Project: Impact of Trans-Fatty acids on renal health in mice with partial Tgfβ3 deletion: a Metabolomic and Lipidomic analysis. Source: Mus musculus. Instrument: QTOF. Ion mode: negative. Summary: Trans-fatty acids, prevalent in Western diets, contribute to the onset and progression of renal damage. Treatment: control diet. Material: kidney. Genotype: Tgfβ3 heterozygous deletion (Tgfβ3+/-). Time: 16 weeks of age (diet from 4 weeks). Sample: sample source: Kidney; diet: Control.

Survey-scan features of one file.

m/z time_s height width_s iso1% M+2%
339.879 1899 1.1e3 14 - -
392.886 1899 1.0e3 42 - -
291.885 1900 1.1e3 20 - -
179.013 1900 9.6e2 37 - -
489.827 1901 1.1e3 63 - -
88.934 1901 1.0e3 27 - -
131.968 1901 9.7e2 15 - -
248.884 1902 1.1e3 27 - -
376.951 1902 9.7e2 16 - -
236.947 1903 1.1e3 19 - -
308.859 1903 1.0e3 22 - -
188.947 1904 1.7e3 25 - -
688.954 1904 1.2e3 180 - -
295.989 1904 1.1e3 47 - -
573.790 1904 9.8e2 68 - -
191.931 1906 1.5e3 13 - -
262.911 1907 1.1e3 54 - -
229.916 1907 1.0e3 82 - -
116.986 1908 1.3e3 46 - -
310.963 1912 1.6e3 214 - -
165.041 1912 9.6e2 29 - -
148.954 1912 9.6e2 9 - -
878.087 1913 1.2e3 289 - -
365.889 1914 1.5e3 36 - -
340.854 1914 1.2e3 15 - -
556.814 1914 1.0e3 31 - -
439.889 1915 1.5e3 52 - -
336.859 1915 1.3e3 8 - -
303.882 1915 9.9e2 49 - -
728.809 1917 1.1e3 91 - -
225.026 1918 1.1e3 71 - -
233.931 1920 9.8e2 9 - -
119.932 1921 1.1e3 49 - -
507.875 1921 9.9e2 39 - -
371.901 1924 1.2e3 590 - -
650.865 1924 1.1e3 53 - -
188.941 1925 1.4e3 15 - -
582.879 1928 1.3e3 670 - -
711.837 1929 1.0e3 27 - -
520.909 1930 2.7e3 38 - -
188.946 1930 1.5e3 10 - -
384.935 1931 3.6e3 47 - -
452.922 1931 2.7e3 42 - -
792.858 1931 1.1e3 31 - -
666.839 1932 2.0e3 48 - -
724.870 1932 1.6e3 28 - -
588.896 1933 2.8e3 33 - -
656.883 1933 2.2e3 36 - -
254.927 1933 9.8e2 9 - -
968.004 1934 3.1e3 1204 - -
530.866 1934 1.7e3 59 - -
250.145 1934 1.2e3 86 - -
802.812 1934 1.2e3 44 - -
598.852 1936 1.9e3 52 - -
718.852 1936 9.7e2 51 - -
668.839 1937 1.4e3 34 - -
734.825 1938 1.5e3 46 - -
196.921 1938 1.3e3 50 - -
600.852 1940 1.6e3 28 - -
462.879 1941 2.4e3 53 - -
188.946 1941 1.9e3 11 - -
670.835 1941 9.6e2 27 - -
188.933 1942 1.9e3 10 - -
610.808 1943 1.4e3 26 - -
367.904 1943 1.1e3 39 - -
678.796 1944 1.7e3 27 - -
746.783 1944 1.3e3 29 - -
326.878 1944 1.1e3 11 - -
892.944 1944 1.0e3 65 - -
805.984 1945 3.6e3 1098 - -
148.940 1945 1.3e3 23 - -
330.898 1946 2.2e3 32 - -
88.945 1946 1.2e3 25 - -
532.865 1947 1.4e3 31 - -
262.912 1947 1.3e3 102 - -
178.911 1947 1.3e3 44 - -
748.780 1948 1.1e3 23 - -
736.826 1949 1.0e3 34 - -
194.924 1950 3.8e3 37 - -
680.795 1950 1.2e3 29 - -
814.769 1950 1.1e3 23 - -
395.895 1950 1.0e3 38 - -
478.828 1951 1.5e3 41 - -
344.859 1951 1.1e3 11 - -
398.886 1952 2.5e3 37 - -
260.916 1952 2.4e3 27 - -
476.831 1952 2.0e3 26 - -
464.878 1952 1.8e3 33 - -
132.935 1952 9.8e2 15 - -
342.854 1953 2.4e3 23 - -
474.835 1953 2.4e3 26 - -
154.991 1953 1.9e3 57 - -
542.822 1953 1.7e3 29 - -
612.806 1953 1.4e3 22 - -
106.926 1953 1.3e3 24 - -
608.807 1953 1.3e3 35 - -
546.816 1953 1.1e3 20 - -
390.873 1953 1.1e3 27 - -
175.910 1953 9.9e2 34 - -
340.857 1954 3.5e3 22 - -
130.941 1954 3.0e3 120 - -
544.819 1954 1.4e3 28 - -
458.862 1954 1.3e3 78 - -
408.843 1954 1.2e3 24 - -
97.005 1954 1.1e3 12 - -
466.873 1954 1.0e3 35 - -
594.837 1954 9.6e2 20 - -
338.863 1955 3.6e3 26 - -
676.795 1955 1.5e3 38 - -
324.884 1956 2.1e3 32 - -
257.919 1956 1.2e3 36 - -
188.933 1957 2.4e3 9 - -
460.984 1957 1.6e3 36 - -
272.866 1957 1.4e3 27 - -
326.877 1957 1.3e3 9 - -
744.780 1957 1.2e3 49 - -
393.894 1957 1.2e3 38 - -
258.916 1958 3.9e3 629 - -
100.953 1958 3.4e3 33 - -
188.941 1958 2.2e3 26 - -
483.856 1958 1.2e3 13 - -
337.863 1958 1.2e3 17 - -
270.981 1958 1.1e3 45 - -
760.966 1958 1.1e3 37 - -
353.899 1958 1.1e3 13 - -
191.932 1959 2.3e3 23 - -
472.834 1959 2.3e3 25 - -
188.946 1959 2.3e3 9 - -
510.981 1959 2.0e3 32 - -
610.975 1959 1.7e3 50 - -
540.821 1959 1.7e3 36 - -
404.847 1959 1.5e3 11 - -
224.996 1959 1.4e3 45 - -
174.998 1959 1.3e3 17 - -
404.977 1959 1.3e3 83 - -
104.996 1959 1.1e3 56 - -
349.903 1960 2.5e3 16 - -
512.973 1960 1.9e3 56 - -
576.972 1960 1.7e3 41 - -
574.969 1960 1.3e3 71 - -
113.941 1960 1.3e3 57 - -
806.967 1960 1.0e3 23 - -
363.883 1960 9.6e2 13 - -
333.077 1961 2.9e3 8 - -
560.978 1961 2.0e3 48 - -
626.969 1961 1.8e3 53 - -
304.983 1961 1.8e3 26 - -
354.980 1961 1.5e3 49 - -
624.963 1961 1.4e3 71 - -
412.981 1961 1.3e3 39 - -
109.029 1961 1.2e3 6 - -
524.975 1961 1.2e3 58 - -
324.990 1961 1.2e3 65 - -
141.890 1961 1.1e3 42 - -
974.933 1961 1.0e3 152 - -
360.991 1961 9.9e2 11 - -
151.040 1962 3.8e3 8 - -
227.071 1962 2.8e3 7 - -
466.036 1962 2.3e3 7 - -
135.045 1962 2.2e3 6 - -
254.986 1962 1.8e3 56 - -
660.971 1962 1.8e3 51 - -
474.980 1962 1.7e3 32 - -
170.987 1962 1.6e3 39 - -
462.977 1962 1.5e3 48 - -
374.987 1962 1.5e3 39 - -
424.984 1962 1.5e3 44 - -
128.933 1962 1.4e3 35 - -
526.975 1962 1.4e3 38 - -
423.124 1962 1.3e3 7 - -
325.905 1962 1.3e3 80 - -
255.066 1962 1.3e3 6 - -
318.085 1962 1.2e3 5 - -
480.015 1962 1.2e3 8 - -
172.909 1962 1.2e3 38 - -
322.886 1963 3.9e3 24 - -
253.919 1963 3.2e3 8 - -
163.924 1963 3.1e3 7 - -
388.874 1963 2.4e3 13 - -
335.862 1963 2.3e3 8 - -
306.910 1963 2.2e3 24 - -
126.936 1963 2.0e3 196 - -
137.025 1963 1.7e3 7 - -
272.959 1963 1.6e3 6 - -
466.826 1963 1.3e3 8 - -
275.903 1963 1.3e3 22 - -
274.864 1963 1.2e3 104 - -
512.873 1963 1.2e3 17 - -
358.987 1963 1.2e3 5 - -
403.983 1963 1.2e3 5 - -
171.947 1963 1.1e3 31 - -
319.890 1964 3.5e3 5 - -
226.966 1964 3.4e3 712 - -
160.977 1964 3.2e3 5 - -
390.004 1964 2.7e3 7 - -
209.926 1964 2.7e3 17 - -
434.872 1964 2.4e3 6 - -
86.977 1964 2.2e3 10 - -
165.938 1964 2.1e3 7 - -
308.906 1964 2.0e3 12 - -
70.999 1964 1.9e3 8 - -
440.887 1964 1.9e3 14 - -
524.849 1964 1.9e3 22 - -
372.900 1964 1.9e3 8 - -
276.896 1964 1.8e3 9 - -
123.005 1964 1.8e3 10 - -
258.983 1964 1.7e3 24 - -
508.875 1964 1.5e3 15 - -
267.934 1964 1.4e3 12 - -
149.023 1964 1.3e3 7 - -
379.976 1964 1.3e3 8 - -
294.886 1964 1.3e3 9 - -
232.892 1964 1.3e3 29 - -
116.898 1964 1.2e3 12 - -
452.848 1964 1.2e3 12 - -
380.921 1964 1.2e3 28 - -
421.838 1964 1.1e3 8 - -
392.878 1964 1.0e3 11 - -
206.973 1965 3.9e3 11 - -
166.994 1965 3.7e3 10 - -
164.928 1965 3.5e3 11 - -
338.872 1965 3.4e3 13 - -
162.983 1965 2.8e3 11 - -
128.878 1965 2.7e3 14 - -
244.985 1965 2.5e3 23 - -
172.868 1965 1.5e3 11 - -
178.953 1965 1.3e3 19 - -
166.924 1965 1.3e3 8 - -
576.861 1965 1.3e3 23 - -
788.956 1965 1.2e3 28 - -
310.859 1965 1.1e3 10 - -
605.160 1965 1.1e3 10 - -
437.816 1965 1.1e3 5 - -
696.967 1965 1.1e3 28 - -
212.048 1965 1.1e3 6 - -
543.146 1965 1.1e3 7 - -
422.972 1965 9.9e2 20 - -
256.894 1965 9.8e2 6 - -
352.854 1966 4.0e3 15 - -
144.992 1966 2.6e3 21 - -
149.005 1966 2.0e3 14 - -
218.868 1966 2.0e3 14 - -
220.983 1966 1.7e3 20 - -
524.042 1966 1.5e3 6 - -
165.979 1966 1.1e3 63 - -
307.856 1967 4.0e3 13 - -
485.140 1967 3.6e3 9 42 -
191.947 1967 2.6e3 13 - -
456.008 1967 2.4e3 5 - -
129.880 1967 1.8e3 11 - -
122.931 1967 1.6e3 10 - -
458.003 1967 1.5e3 6 - -
469.987 1967 1.4e3 5 - -
445.978 1967 1.3e3 10 - -
263.869 1967 1.2e3 17 - -
297.153 1967 1.2e3 21 - -
838.946 1967 1.2e3 10 - -
393.171 1967 1.1e3 20 - -
372.975 1967 1.0e3 13 - -
482.813 1967 9.6e2 6 - -
142.993 1968 3.0e3 38 - -
160.842 1968 2.1e3 8 - -
173.871 1968 2.0e3 14 - -
373.954 1968 2.0e3 6 - -
208.984 1968 1.5e3 28 - -
129.868 1968 1.4e3 10 - -
338.985 1968 1.4e3 8 - -
443.830 1968 1.3e3 17 - -
322.977 1968 1.1e3 10 - -
383.982 1969 3.7e3 8 32 -
420.841 1969 2.8e3 14 - -
309.964 1969 1.9e3 8 - -
98.939 1969 1.6e3 20 - -
162.839 1969 1.5e3 10 - -
956.963 1969 1.3e3 868 - -
324.887 1969 1.3e3 7 - -
130.888 1969 1.1e3 6 - -
264.964 1969 1.1e3 7 - -
353.201 1969 1.0e3 36 - -
888.940 1969 1.0e3 7 - -
790.959 1969 1.0e3 19 - -
740.960 1969 1.0e3 13 - -
804.969 1969 9.7e2 28 - -
365.892 1969 9.6e2 6 - -
754.970 1969 9.6e2 31 - -
690.963 1969 9.6e2 8 - -
217.861 1970 2.5e3 19 - -
129.976 1970 2.0e3 15 - -
344.979 1970 2.0e3 28 - -
428.977 1970 1.3e3 37 - -
488.830 1970 1.1e3 9 - -
704.971 1970 1.1e3 23 - -
772.949 1970 1.1e3 30 - -
394.975 1971 3.4e3 28 - -
600.969 1971 2.6e3 61 - -
582.879 1971 1.5e3 15 - -
61.989 1971 1.2e3 20 - -
116.929 1971 1.1e3 28 - -
840.954 1971 1.0e3 13 - -
375.843 1971 9.7e2 12 - -
223.028 1972 3.8e3 12 - -
278.987 1972 3.1e3 25 - -
562.969 1972 2.3e3 46 - -
452.922 1972 2.1e3 20 - -
674.956 1972 1.6e3 64 - -
812.950 1972 1.5e3 51 - -
500.976 1972 1.4e3 43 - -
874.940 1972 1.4e3 61 - -
722.954 1972 1.0e3 28 - -
672.957 1972 1.0e3 19 - -
588.973 1972 9.7e2 12 - -
1023.976 1973 2.5e3 175 - -
662.962 1973 2.2e3 70 - -
957.967 1973 1.7e3 950 - -
850.951 1973 1.5e3 68 - -
656.883 1973 1.4e3 18 - -
862.947 1973 1.2e3 83 - -
656.962 1973 1.0e3 57 - -
268.983 1973 9.9e2 50 - -
384.935 1974 3.0e3 20 - -
588.896 1974 2.1e3 19 - -
800.956 1974 1.6e3 67 - -
760.965 1974 1.4e3 31 - -
439.887 1974 1.1e3 35 - -
147.011 1974 9.6e2 39 - -
724.870 1974 9.6e2 11 - -
612.966 1975 2.4e3 59 - -
826.956 1975 1.4e3 82 - -
734.825 1975 1.2e3 23 - -
250.145 1975 1.1e3 36 - -
196.921 1975 1.0e3 38 - -
796.959 1975 9.6e2 20 - -
774.948 1976 1.7e3 64 - -
776.959 1976 1.7e3 96 - -
876.952 1976 1.2e3 79 - -
906.944 1976 1.1e3 35 - -
810.964 1976 1.0e3 23 - -
392.893 1976 1.0e3 12 - -
592.963 1977 3.8e3 63 - -
845.949 1977 3.1e3 67 - -
712.959 1977 1.8e3 60 - -
792.951 1977 1.5e3 112 - -
838.956 1977 9.7e2 17 - -
676.966 1978 1.8e3 65 - -
464.878 1978 1.7e3 34 - -
1036.992 1978 1.5e3 340 - -
710.968 1978 1.3e3 40 - -
926.948 1978 1.1e3 96 - -
493.973 1978 9.8e2 15 - -
842.947 1979 1.3e3 135 - -
781.953 1980 1.7e3 68 - -
666.838 1980 1.6e3 32 - -
600.852 1980 1.4e3 31 - -
726.962 1981 1.9e3 58 - -
676.792 1981 1.1e3 41 - -
474.834 1982 2.3e3 33 - -
746.782 1982 1.2e3 34 - -
668.839 1982 1.2e3 31 - -
824.944 1983 1.6e3 67 - -
610.808 1983 1.5e3 34 - -
148.941 1984 1.4e3 29 - -
532.865 1987 1.4e3 31 - -
642.898 1987 1.2e3 25 - -
260.916 1988 2.5e3 34 - -
478.829 1988 1.7e3 33 - -
614.803 1988 1.1e3 29 - -
690.751 1988 1.1e3 26 - -
792.885 1988 1.1e3 23 - -
682.792 1988 9.7e2 28 - -
118.980 1989 1.6e3 46 - -
214.912 1989 1.4e3 24 - -
138.890 1989 1.2e3 32 - -
546.817 1989 1.2e3 32 - -
194.924 1990 3.3e3 36 - -
330.897 1990 2.4e3 35 - -
492.907 1990 1.1e3 20 - -
106.926 1991 1.8e3 35 - -
706.958 1991 1.3e3 56 - -
410.841 1991 1.1e3 22 - -
148.918 1992 3.2e3 32 - -
542.821 1992 2.0e3 33 - -
326.878 1992 1.9e3 24 - -
542.904 1992 1.5e3 18 - -
592.901 1992 1.1e3 19 - -
206.874 1992 1.1e3 24 - -
525.917 1992 1.0e3 34 - -
608.804 1992 9.9e2 41 - -
612.807 1993 1.6e3 30 - -
408.843 1993 1.4e3 34 - -
678.794 1993 1.4e3 32 - -
132.934 1993 1.2e3 27 - -
86.952 1994 2.5e3 46 - -
476.832 1994 2.2e3 34 - -
680.794 1994 1.4e3 30 - -
795.720 1994 1.3e3 29 - -
892.943 1994 1.0e3 36 - -
148.953 1994 1.0e3 10 - -
662.821 1994 9.7e2 29 - -
642.960 1995 2.9e3 88 - -
544.820 1995 1.9e3 33 - -
